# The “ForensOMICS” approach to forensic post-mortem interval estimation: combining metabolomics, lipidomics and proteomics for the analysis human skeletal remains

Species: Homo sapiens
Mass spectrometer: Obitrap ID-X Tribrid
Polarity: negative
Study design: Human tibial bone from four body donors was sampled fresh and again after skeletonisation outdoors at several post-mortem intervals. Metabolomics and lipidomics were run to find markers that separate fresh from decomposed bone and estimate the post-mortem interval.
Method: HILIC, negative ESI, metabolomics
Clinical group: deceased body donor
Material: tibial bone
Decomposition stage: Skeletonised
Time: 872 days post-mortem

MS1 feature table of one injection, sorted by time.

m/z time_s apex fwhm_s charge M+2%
623.398 108 2.5e5 7 - -
618.439 108 2.4e5 12 - -
473.172 108 2.4e5 4 - -
703.150 108 2.2e5 6 - -
439.304 108 2.2e5 16 - -
365.268 108 2.1e5 6 - -
644.420 108 2.1e5 3 - -
430.189 108 1.9e5 6 - -
565.336 108 1.9e5 8 - -
653.174 108 1.8e5 7 - -
468.895 108 1.7e5 6 - -
611.395 108 1.6e5 7 - -
766.415 108 1.6e5 4 - -
771.137 108 1.6e5 5 - -
460.305 108 1.6e5 10 - -
555.424 108 1.6e5 11 - -
427.323 108 1.6e5 13 - -
442.315 108 1.5e5 14 - -
398.202 108 1.5e5 16 - -
698.520 108 1.3e5 3 - -
781.406 108 1.3e5 3 - -
369.167 108 1.3e5 7 - -
398.290 108 1.2e5 12 - -
721.161 108 1.2e5 6 - -
672.453 108 1.1e5 13 - -
937.635 108 1.1e5 4 - -
670.438 108 1.1e5 5 - -
415.232 108 1.0e5 6 - -
699.502 108 1.0e5 10 - -
461.289 108 1.0e5 10 - -
388.218 108 9.6e4 12 - -
463.304 108 9.0e4 7 - -
492.331 108 7.1e4 12 - -
612.431 109 2.8e5 10 - -
553.409 109 2.8e5 52 - -
412.305 109 2.6e5 9 - -
535.362 109 2.4e5 8 - -
442.295 109 2.1e5 10 - -
372.238 109 2.0e5 9 - -
739.397 109 1.9e5 6 - -
687.404 109 1.8e5 6 - -
569.404 109 1.6e5 13 - -
669.435 109 1.6e5 9 - -
405.224 109 1.4e5 12 - -
496.272 109 1.4e5 10 - -
817.581 109 1.4e5 6 - -
593.442 109 1.2e5 6 - -
457.279 109 1.1e5 7 - -
901.385 109 1.1e5 5 - -
382.294 109 1.1e5 12 - -
477.320 109 9.5e4 10 - -
475.188 109 9.4e4 3 - -
617.354 109 7.1e4 6 - -
453.320 109 3.4e5 14 - -
679.414 109 3.2e5 6 1 -
749.418 109 3.1e5 5 1 -
601.407 109 2.8e5 7 1 -
577.408 109 2.8e5 7 1 -
638.462 109 2.6e5 6 - -
695.409 109 2.5e5 6 1 -
655.414 109 2.5e5 6 1 -
403.208 109 2.4e5 8 - -
515.162 109 2.1e5 6 - -
833.575 109 2.0e5 5 - -
561.414 109 2.0e5 7 - -
400.907 109 1.9e5 6 - -
590.416 109 1.8e5 5 - -
683.508 109 1.7e5 7 - -
425.289 109 1.3e5 12 - -
438.321 109 1.3e5 20 - -
565.160 109 1.3e5 7 - -
380.240 109 1.2e5 3 - -
691.477 109 1.1e5 12 - -
568.420 109 1.1e5 16 - -
658.432 109 1.0e5 3 - -
981.659 109 1.0e5 4 - -
624.425 109 9.7e4 6 - -
421.294 109 9.5e4 13 - -
677.438 109 8.9e4 4 - -
885.391 109 8.3e4 5 - -
651.425 109 7.2e4 5 - -
452.335 109 7.1e4 5 - -
635.163 110 3.3e5 6 - -
585.186 110 3.1e5 6 1 -
373.043 110 2.8e5 8 1 -
625.411 110 2.3e5 9 - -
947.653 110 2.2e5 9 - -
407.201 110 2.2e5 7 - -
569.191 110 2.1e5 5 - -
497.173 110 2.1e5 6 - -
596.453 110 2.0e5 6 - -
835.414 110 1.7e5 6 - -
480.332 110 1.7e5 13 - -
380.279 110 1.5e5 15 - -
931.658 110 1.5e5 9 - -
963.647 110 1.5e5 8 1 -
921.640 110 1.4e5 6 - -
903.401 110 1.4e5 3 - -
571.402 110 1.4e5 8 - -
658.398 110 1.3e5 14 - -
747.402 110 1.3e5 6 - -
714.423 110 1.3e5 9 - -
801.587 110 1.3e5 4 - -
599.145 110 1.2e5 4 - -
723.402 110 1.1e5 4 - -
957.661 110 1.1e5 4 - -
527.394 110 1.1e5 15 - -
370.267 110 9.8e4 4 - -
377.172 110 9.7e4 9 - -
1033.649 110 9.4e4 7 - -
945.638 110 7.9e4 4 - -
430.316 111 3.2e5 9 1 -
463.170 111 3.0e5 6 - -
446.326 111 2.8e5 10 - -
652.483 111 2.6e5 11 - -
673.465 111 2.6e5 11 - -
465.186 111 2.4e5 6 - -
689.420 111 2.0e5 6 - -
833.399 111 1.9e5 6 - -
741.587 111 1.8e5 8 1 -
531.157 111 1.7e5 6 - -
817.404 111 1.6e5 8 - -
583.149 111 1.6e5 5 - -
428.308 111 1.4e5 11 - -
607.400 111 1.3e5 3 - -
1018.660 111 1.2e5 3 - -
608.485 111 1.2e5 4 - -
939.648 111 1.2e5 7 - -
923.654 111 1.2e5 6 - -
367.235 111 1.2e5 3 - -
395.278 111 1.2e5 23 - -
819.420 111 1.1e5 5 - -
642.491 111 1.0e5 9 - -
455.201 111 9.4e4 4 - -
807.385 111 9.4e4 5 - -
601.160 111 9.0e4 4 - -
407.240 111 9.0e4 21 - -
591.429 111 3.1e5 6 - -
573.418 111 3.0e5 8 1 -
965.663 111 2.9e5 9 1 -
564.433 111 2.8e5 9 - -
533.173 111 2.1e5 4 - -
751.433 111 2.0e5 6 - -
358.258 111 1.7e5 10 - -
783.423 111 1.4e5 6 - -
710.557 111 1.3e5 9 - -
757.581 111 1.3e5 11 - -
1015.641 111 1.3e5 5 - -
769.444 111 1.2e5 8 - -
699.538 111 1.2e5 10 - -
739.570 111 1.1e5 7 - -
494.348 111 1.1e5 6 - -
539.430 111 9.9e4 4 - -
429.224 111 9.7e4 7 - -
657.428 111 9.3e4 4 - -
835.588 111 8.5e4 4 - -
486.350 111 8.3e4 7 - -
673.424 112 2.4e5 6 - -
671.450 112 2.3e5 13 - -
406.294 112 1.8e5 19 - -
451.305 112 1.6e5 14 - -
449.192 112 1.4e5 12 - -
684.449 112 2.4e5 8 - -
413.229 112 1.4e5 11 - -
663.422 113 2.9e5 8 - -
948.658 113 1.8e5 7 - -
441.250 113 1.3e5 8 - -
361.224 113 9.6e4 4 - -
566.406 113 9.3e4 6 - -
448.062 113 6.8e4 4 - -
933.671 113 1.6e5 8 - -
949.668 114 3.0e5 9 - -
609.413 114 2.0e5 9 - -
398.326 114 1.5e5 10 - -
690.532 114 1.3e5 8 - -
743.602 114 1.1e5 10 - -
411.147 114 1.0e5 6 - -
422.289 114 9.9e4 9 - -
369.180 114 7.9e4 6 - -
485.277 114 7.8e4 4 - -
591.430 114 3.1e5 4 1 -
359.186 114 2.6e5 8 - -
393.170 114 2.5e5 7 - -
661.408 114 2.4e5 5 1 -
379.283 114 1.7e5 10 - -
447.062 114 1.5e5 7 - -
659.398 114 1.4e5 13 - -
674.468 114 1.4e5 15 - -
670.412 114 1.3e5 10 - -
379.267 114 1.2e5 4 - -
454.323 114 9.9e4 8 - -
1035.663 114 8.7e4 4 - -
646.468 114 7.2e4 4 - -
678.530 114 7.2e4 3 - -
541.372 114 7.0e4 4 - -
372.253 115 2.2e5 7 1 -
412.342 115 2.0e5 8 - -
479.336 115 1.9e5 17 - -
595.456 115 1.4e5 8 - -
712.571 115 1.1e5 7 - -
